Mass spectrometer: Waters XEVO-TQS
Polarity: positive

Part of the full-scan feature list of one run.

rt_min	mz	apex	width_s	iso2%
6.47	147.001	1.3e8	43	-
6.47	147.130	1.3e8	39	-
6.47	147.194	1.3e8	20	-
6.47	146.873	1.3e8	232	-
6.47	146.681	1.3e8	208	-
6.47	146.745	1.3e8	226	-
6.47	144.504	1.3e8	55	-
6.47	145.400	1.3e8	20	-
6.47	166.789	1.2e8	33	-
6.54	488.153	1.3e8	12	-
6.54	488.089	1.3e8	12	-
6.54	487.961	1.3e8	10	-
6.54	488.218	1.3e8	10	-
6.54	488.025	1.2e8	12	-
6.54	487.897	1.2e8	12	-
6.54	488.282	1.2e8	12	-
6.54	488.346	1.1e8	12	-
6.54	488.474	1.1e8	12	-
6.54	488.410	1.1e8	12	-
6.54	487.833	1.1e8	12	-
6.54	487.769	1.1e8	12	-
6.58	288.197	1.3e8	14	-
6.58	288.261	1.3e8	14	-
6.58	287.941	1.3e8	14	-
6.58	288.005	1.3e8	14	-
6.58	288.069	1.3e8	14	-
6.58	288.133	1.3e8	14	-
6.58	288.325	1.3e8	14	-
6.58	288.389	1.3e8	14	-
6.58	288.453	1.3e8	14	-
6.58	288.518	1.3e8	14	-
6.58	287.749	1.3e8	10	-
6.58	287.813	1.3e8	12	-
6.58	287.877	1.3e8	12	-
6.58	288.582	1.3e8	12	-
6.58	288.646	1.3e8	12	-
6.58	288.710	1.3e8	12	-
6.58	288.774	1.3e8	10	-
6.58	288.838	1.3e8	10	-
6.58	288.902	1.3e8	8	-
6.58	214.432	1.3e8	10	-
6.58	214.176	1.3e8	10	-
6.58	214.304	1.3e8	10	-
6.58	214.112	1.2e8	10	-
6.58	214.368	1.2e8	10	-
6.58	214.240	1.2e8	10	-
6.58	214.496	1.2e8	10	-
6.58	213.983	1.2e8	10	-
6.58	214.048	1.1e8	10	-
6.58	213.919	1.1e8	10	-
6.61	358.886	1.3e8	179	-
6.61	359.078	1.3e8	179	-
6.61	359.142	1.3e8	179	-
6.61	359.206	1.3e8	179	-
6.61	359.014	1.3e8	179	-
6.61	289.414	1.3e8	6	-
6.61	289.478	1.3e8	6	-
6.61	358.758	1.3e8	179	-
6.61	358.822	1.3e8	179	-
6.61	289.350	1.3e8	6	-
6.61	289.030	1.3e8	6	-
6.61	289.286	1.3e8	6	-
6.61	289.158	1.3e8	6	-
6.61	288.966	1.3e8	8	-
6.61	289.222	1.3e8	6	-
6.61	289.542	1.3e8	6	-
6.61	289.094	1.3e8	6	-
6.61	289.606	1.3e8	6	-
6.61	289.670	1.2e8	6	-
6.61	287.685	1.0e8	6	-
6.61	289.734	9.7e7	6	-
6.64	360.102	1.3e8	165	-
6.64	360.166	1.3e8	165	-
6.64	359.974	1.3e8	165	-
6.64	360.038	1.3e8	165	-
6.64	360.230	1.3e8	165	-
6.64	360.294	1.3e8	165	-
6.64	362.087	1.3e8	18	-
6.64	362.023	1.3e8	18	-
6.64	361.959	1.3e8	18	-
6.64	361.895	1.3e8	20	-
6.64	360.422	1.3e8	169	-
6.64	360.358	1.3e8	165	-
6.64	359.462	1.3e8	171	-
6.64	359.526	1.3e8	169	-
6.64	359.590	1.3e8	169	-
6.64	359.654	1.3e8	165	-
6.64	362.279	1.3e8	12	-
6.64	362.215	1.3e8	16	-
6.64	359.398	1.3e8	173	-
6.64	358.950	1.3e8	179	-
6.64	359.270	1.3e8	179	-
6.64	359.334	1.3e8	175	-
6.64	359.718	1.3e8	165	-
6.64	362.151	1.3e8	16	-
6.64	359.782	1.3e8	165	-
6.64	359.910	1.3e8	165	-
6.64	359.846	1.3e8	165	-
6.64	361.191	1.3e8	173	-
6.64	361.255	1.3e8	171	-
6.64	361.319	1.3e8	169	-
6.64	361.383	1.3e8	169	-
6.64	361.127	1.3e8	173	-
6.64	360.871	1.3e8	175	-
6.64	360.935	1.3e8	175	-
6.64	360.999	1.3e8	175	-
6.64	361.063	1.3e8	173	-
6.64	361.639	1.3e8	165	-
6.64	361.703	1.3e8	24	-
6.64	361.767	1.3e8	22	-
6.64	361.447	1.3e8	169	-
6.64	361.831	1.3e8	20	-
6.64	361.511	1.3e8	167	-
6.64	361.575	1.3e8	165	-
6.64	360.550	1.3e8	169	-
6.64	360.486	1.3e8	169	-
6.64	360.615	1.3e8	169	-
6.64	360.679	1.3e8	173	-
6.64	360.743	1.3e8	175	-
6.64	360.807	1.3e8	173	-
6.64	362.663	1.3e8	18	-
6.64	358.374	1.3e8	165	-
6.64	362.599	1.3e8	20	-
6.64	362.727	1.3e8	20	-
6.64	363.240	1.3e8	14	-
6.64	363.112	1.3e8	18	-
6.64	363.048	1.3e8	20	-
6.64	362.984	1.3e8	20	-
6.64	362.919	1.3e8	20	-
6.64	363.176	1.3e8	18	-
6.64	362.535	1.3e8	20	-
6.64	362.471	1.3e8	22	-
6.64	362.407	1.3e8	16	-
6.64	358.438	1.3e8	169	-
6.64	358.502	1.3e8	175	-
6.64	358.566	1.3e8	177	-
6.64	358.630	1.3e8	179	-
6.64	358.694	1.3e8	179	-
6.64	363.304	1.3e8	12	-
6.64	362.343	1.3e8	12	-
6.64	363.368	1.3e8	12	-
6.64	658.579	1.2e8	8	-
6.64	658.643	1.1e8	8	-
6.64	658.835	1.0e8	8	-
6.68	654.674	1.3e8	18	-
6.68	654.610	1.3e8	16	-
6.68	654.738	1.3e8	16	-
6.68	654.545	1.3e8	14	-
6.68	654.481	1.3e8	12	-
6.68	656.530	1.3e8	18	-
6.68	655.698	1.3e8	10	-
6.68	655.634	1.3e8	12	-
6.68	655.570	1.3e8	12	-
6.68	655.506	1.3e8	12	-
6.68	655.762	1.3e8	12	-
6.68	656.466	1.3e8	16	-
6.68	656.402	1.3e8	14	-
6.68	655.442	1.3e8	14	-
6.68	655.122	1.3e8	18	-
6.68	654.994	1.3e8	18	-
6.68	654.930	1.3e8	16	-
6.68	654.866	1.3e8	18	-
6.68	654.802	1.3e8	18	-
6.68	655.186	1.3e8	16	-
6.68	655.378	1.3e8	14	-
6.68	655.314	1.3e8	14	-
6.68	655.250	1.3e8	16	-
6.68	655.058	1.3e8	16	-
6.68	657.618	1.3e8	10	-
6.68	657.554	1.3e8	12	-
6.68	657.490	1.3e8	10	-
6.68	657.426	1.3e8	10	-
6.68	657.362	1.3e8	14	-
6.68	657.298	1.3e8	14	-
6.68	656.850	1.3e8	18	-
6.68	656.786	1.3e8	18	-
6.68	656.722	1.3e8	18	-
6.68	656.658	1.3e8	18	-
6.68	656.594	1.3e8	18	-
6.68	656.914	1.3e8	18	-
6.68	657.234	1.3e8	16	-
6.68	657.170	1.3e8	16	-
6.68	657.042	1.3e8	18	-
6.68	656.978	1.3e8	18	-
6.68	657.106	1.3e8	16	-
6.68	657.682	1.3e8	10	-
6.68	655.826	1.3e8	10	-
6.68	655.890	1.3e8	12	-
6.68	657.747	1.3e8	10	-
6.68	656.338	1.3e8	12	-
6.68	654.418	1.3e8	10	-
6.68	657.811	1.2e8	10	-
6.68	655.954	1.2e8	12	-
6.68	656.274	1.1e8	14	-
6.68	657.874	1.1e8	10	-
6.68	658.515	1.0e8	8	-
6.68	658.771	1.0e8	10	-
6.68	656.018	1.0e8	12	-
6.68	658.707	1.0e8	8	-
6.68	656.210	9.9e7	14	-
6.68	657.939	9.8e7	10	-
6.75	147.194	1.3e8	188	-
6.75	146.873	1.3e8	232	-
6.75	146.745	1.3e8	226	-
6.78	147.258	1.3e8	204	-
6.78	146.681	1.3e8	208	-
6.85	147.322	1.3e8	186	-
6.85	146.553	1.3e8	204	-
6.85	146.617	1.3e8	188	-
6.85	145.400	1.3e8	186	-
6.88	147.386	1.3e8	190	-
6.88	146.489	1.3e8	200	-
6.88	144.440	1.3e8	204	-
6.88	145.465	1.3e8	192	-
6.95	146.425	1.3e8	169	-
6.95	147.450	1.3e8	163	-
6.95	144.376	1.3e8	167	-
6.95	144.312	1.3e8	75	-
6.98	499.358	1.3e8	8	-
6.98	499.486	1.3e8	8	-
6.98	499.422	1.3e8	8	-
6.98	521.702	1.3e8	8	-
6.98	521.638	1.3e8	8	-
6.98	543.853	1.3e8	8	-
6.98	543.725	1.3e8	10	-
6.98	543.597	1.3e8	6	-
6.98	543.533	1.3e8	6	-
6.98	543.469	1.3e8	6	-
6.98	543.341	1.3e8	6	-
6.98	543.277	1.3e8	6	-
6.98	521.510	1.3e8	8	-
6.98	521.574	1.3e8	8	-
6.98	543.405	1.3e8	6	-
6.98	521.318	1.3e8	8	-
6.98	521.381	1.3e8	8	-
6.98	521.445	1.3e8	8	-
6.98	565.493	1.3e8	6	-
6.98	521.894	1.3e8	6	-
6.98	543.917	1.3e8	8	-
6.98	521.766	1.3e8	8	-
6.98	499.550	1.3e8	8	-
6.98	521.253	1.3e8	8	-
6.98	521.830	1.3e8	8	-
6.98	521.189	1.3e8	6	-
6.98	499.806	1.3e8	10	-
6.98	499.166	1.3e8	8	-
6.98	521.125	1.2e8	10	-
6.98	520.997	1.2e8	8	-
7.02	499.294	1.3e8	8	-
7.02	499.742	1.3e8	8	-
7.02	849.674	1.3e8	6	-
7.02	849.610	1.3e8	6	-
7.02	849.546	1.3e8	8	-
7.02	849.482	1.3e8	8	-
7.02	849.418	1.3e8	8	-
7.02	849.354	1.3e8	8	-
7.02	849.226	1.3e8	8	-
7.02	847.882	1.3e8	8	-
7.02	849.290	1.3e8	8	-
7.02	805.694	1.3e8	8	-
7.02	805.630	1.3e8	8	-
7.02	805.566	1.3e8	8	-
7.02	805.502	1.3e8	8	-
7.02	805.438	1.3e8	8	-
7.02	805.374	1.3e8	8	-
7.02	805.310	1.3e8	8	-
7.02	805.246	1.3e8	8	-
7.02	805.118	1.3e8	10	-
7.02	804.990	1.3e8	10	-
7.02	804.862	1.3e8	8	-
7.02	804.542	1.3e8	16	-
7.02	803.902	1.3e8	8	-
7.02	804.926	1.3e8	8	-
7.02	803.838	1.3e8	8	-
7.02	850.122	1.3e8	6	-
7.02	499.614	1.3e8	8	-
7.02	805.758	1.3e8	8	-
7.02	499.678	1.3e8	8	-
7.02	849.738	1.3e8	6	-
7.02	847.818	1.3e8	6	-
7.02	806.014	1.3e8	8	-
7.02	499.230	1.3e8	8	-
7.02	499.870	1.3e8	10	-
7.02	850.315	1.3e8	6	-
7.02	849.995	1.3e8	6	-
7.02	850.059	1.3e8	6	-
7.02	805.886	1.2e8	8	-
7.02	806.078	1.2e8	8	-
7.02	805.950	1.2e8	10	-
7.02	805.822	1.2e8	8	-
7.02	499.101	1.2e8	10	-
7.02	498.973	1.2e8	12	-
7.02	499.934	1.2e8	12	-
7.02	806.142	1.1e8	10	-
7.02	498.909	1.0e8	14	-
7.02	806.206	1.0e8	10	-
7.02	806.270	9.8e7	10	-
7.02	803.773	9.8e7	8	-
7.05	629.194	1.3e8	6	-
7.05	629.258	1.3e8	6	-
7.05	629.322	1.3e8	6	-
7.05	584.059	1.3e8	6	-
7.05	583.931	1.3e8	6	-
7.05	583.867	1.3e8	6	-
7.05	584.123	1.3e8	6	-
7.05	584.187	1.3e8	8	-
7.05	584.955	1.3e8	6	-
7.05	584.891	1.3e8	6	-
7.05	584.827	1.3e8	6	-
7.05	584.763	1.3e8	6	-
7.05	584.635	1.3e8	6	-
7.05	584.507	1.3e8	8	-
7.05	760.753	1.3e8	10	-
7.05	760.689	1.3e8	10	-
7.05	760.625	1.3e8	10	-
7.05	760.561	1.3e8	10	-
7.05	760.497	1.3e8	10	-
7.05	760.433	1.3e8	12	-
7.05	760.369	1.3e8	12	-
7.05	760.305	1.3e8	10	-
7.05	760.241	1.3e8	16	-
7.05	760.113	1.3e8	12	-
7.05	760.049	1.3e8	10	-
7.05	759.985	1.3e8	10	-
7.05	759.921	1.3e8	10	-
7.05	759.857	1.3e8	8	-
7.05	759.793	1.3e8	8	-
7.05	760.177	1.3e8	12	-
7.05	760.817	1.3e8	10	-
7.05	761.778	1.3e8	8	-
7.05	761.714	1.3e8	8	-
7.05	761.649	1.3e8	8	-
7.05	761.585	1.3e8	8	-
7.05	760.881	1.3e8	10	-
7.05	761.522	1.3e8	8	-
7.05	761.393	1.3e8	8	-
7.05	761.329	1.3e8	8	-
7.05	761.265	1.3e8	10	-
7.05	761.201	1.3e8	10	-
7.05	761.137	1.3e8	10	-
7.05	761.073	1.3e8	10	-
7.05	761.009	1.3e8	10	-
7.05	760.945	1.3e8	10	-
7.05	761.457	1.3e8	8	-
7.05	716.644	1.3e8	10	-
7.05	716.580	1.3e8	10	-
7.05	716.516	1.3e8	10	-
7.05	716.452	1.3e8	10	-
7.05	716.388	1.3e8	12	-
7.05	716.324	1.3e8	12	-
7.05	716.260	1.3e8	10	-
7.05	716.196	1.3e8	12	-
7.05	716.132	1.3e8	12	-
7.05	716.004	1.3e8	10	-
7.05	716.708	1.3e8	10	-
7.05	716.964	1.3e8	10	-
7.05	717.925	1.3e8	6	-
7.05	717.797	1.3e8	6	-
7.05	717.733	1.3e8	6	-
7.05	673.943	1.3e8	6	-
7.05	673.687	1.3e8	6	-
7.05	673.623	1.3e8	6	-
7.05	672.471	1.3e8	14	-
7.05	716.068	1.3e8	12	-
7.05	629.386	1.3e8	6	-
7.05	674.008	1.3e8	6	-
7.05	718.053	1.3e8	6	-
7.05	585.019	1.3e8	6	-
7.05	762.098	1.3e8	6	-
7.05	718.117	1.3e8	6	-
7.05	629.450	1.3e8	6	-
7.05	673.879	1.3e8	6	-
7.05	583.803	1.3e8	6	-
7.05	715.748	1.3e8	6	-
7.05	585.083	1.3e8	6	-
7.05	629.514	1.3e8	6	-
7.05	540.268	1.3e8	6	-
7.05	540.076	1.3e8	6	-
7.05	540.332	1.3e8	6	-
7.05	540.204	1.3e8	6	-
7.05	540.140	1.3e8	6	-
7.05	540.396	1.2e8	6	-
7.05	629.642	1.2e8	6	-
7.05	540.460	1.2e8	6	-
7.05	540.012	1.2e8	6	-
7.05	540.524	1.1e8	6	-
7.09	359.526	1.3e8	169	-
7.09	145.529	1.3e8	159	-
7.09	144.248	1.1e8	67	-
7.12	144.376	1.3e8	167	-
7.12	145.977	1.3e8	73	-
7.12	146.105	1.3e8	73	-
7.12	145.785	1.3e8	71	-
7.12	146.233	1.3e8	73	-
7.12	146.169	1.3e8	73	-
7.12	146.041	1.3e8	73	-
7.15	145.721	1.3e8	73	-
7.15	145.849	1.3e8	73	-
7.15	145.913	1.3e8	73	-
7.19	146.361	1.3e8	120	-
